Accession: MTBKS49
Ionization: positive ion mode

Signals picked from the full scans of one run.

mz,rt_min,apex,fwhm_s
385.248,14.31,3.4e1,7
186.983,14.31,3.4e1,20
530.395,14.31,3.4e1,6
641.284,14.31,3.3e1,12
657.296,14.32,8.0e1,6
587.401,14.32,6.0e1,4
760.476,14.32,5.3e1,5
665.417,14.32,4.9e1,5
391.276,14.32,4.8e1,16
986.597,14.32,4.4e1,4
614.396,14.32,4.0e1,4
638.277,14.32,3.4e1,7
826.516,14.33,8.3e1,6
687.295,14.33,6.9e1,8
640.281,14.33,5.8e1,4
651.410,14.33,3.3e1,5
488.339,14.34,5.9e1,5
889.524,14.34,5.8e1,12
503.353,14.34,5.0e1,4
398.240,14.34,3.9e1,3
836.427,14.34,3.3e1,6
470.284,14.35,4.4e1,6
545.375,14.35,3.9e1,5
833.442,14.36,9.0e1,4
638.267,14.36,5.0e1,3
669.286,14.36,3.5e1,7
726.473,14.38,7.8e1,12
794.506,14.38,5.6e1,6
516.378,14.38,5.6e1,8
717.415,14.38,8.8e1,13
669.274,14.38,5.3e1,9
726.465,14.39,7.0e1,9
718.444,14.40,7.0e1,10
533.380,14.41,7.7e1,11
672.298,14.41,5.1e1,3
673.287,14.41,4.4e1,8
328.266,14.41,3.7e1,7
245.877,14.42,5.1e1,10
102.129,14.42,3.9e1,14
223.988,14.42,3.3e1,24
643.456,14.43,4.8e1,6
715.204,14.43,3.4e1,6
671.283,14.45,9.6e1,4
620.261,14.45,7.5e1,8
512.238,14.45,6.0e1,7
673.299,14.47,3.6e1,5
284.911,14.47,3.3e1,8
184.985,14.48,7.1e1,9
636.253,14.48,4.2e1,3
516.371,14.48,3.7e1,5
512.735,14.49,3.5e1,8
419.203,14.49,5.6e1,11
256.262,14.51,1.2e2,14
622.269,14.51,7.2e1,6
636.262,14.51,5.1e1,7
245.883,14.51,3.9e1,2
637.265,14.52,1.2e2,13
815.440,14.52,8.7e1,7
807.427,14.52,3.8e1,5
773.403,14.52,3.4e1,5
881.413,14.52,3.3e1,7
461.324,14.53,7.8e1,10
833.422,14.53,5.3e1,4
979.324,14.53,3.7e1,8
365.128,14.53,3.4e1,10
803.484,14.54,5.7e1,5
517.351,14.54,5.4e1,14
826.530,14.54,5.1e1,10
679.413,14.54,4.1e1,8
367.250,14.54,3.9e1,7
307.223,14.54,3.3e1,4
470.283,14.54,3.3e1,5
417.194,14.54,1.1e2,11
622.275,14.54,7.9e1,8
797.516,14.54,6.2e1,5
814.500,14.54,5.3e1,5
816.438,14.54,4.9e1,4
653.281,14.54,4.5e1,2
602.429,14.55,6.0e1,12
635.414,14.55,5.1e1,5
638.434,14.55,4.6e1,4
101.010,14.55,3.5e1,15
778.478,14.55,3.3e1,2
833.435,14.56,5.6e1,14
365.238,14.56,5.0e1,8
585.420,14.56,3.7e1,9
785.506,14.56,3.5e1,6
418.700,14.57,5.5e1,11
619.431,14.57,4.3e1,3
762.476,14.57,4.0e1,8
317.211,14.57,3.7e1,7
634.419,14.58,7.9e1,27
512.239,14.58,6.0e1,6
513.235,14.58,5.3e1,9
512.233,14.59,6.9e1,15
784.479,14.59,6.1e1,7
383.259,14.59,4.7e1,10
367.260,14.59,4.6e1,7
382.244,14.59,3.9e1,6
140.996,14.59,3.6e1,6
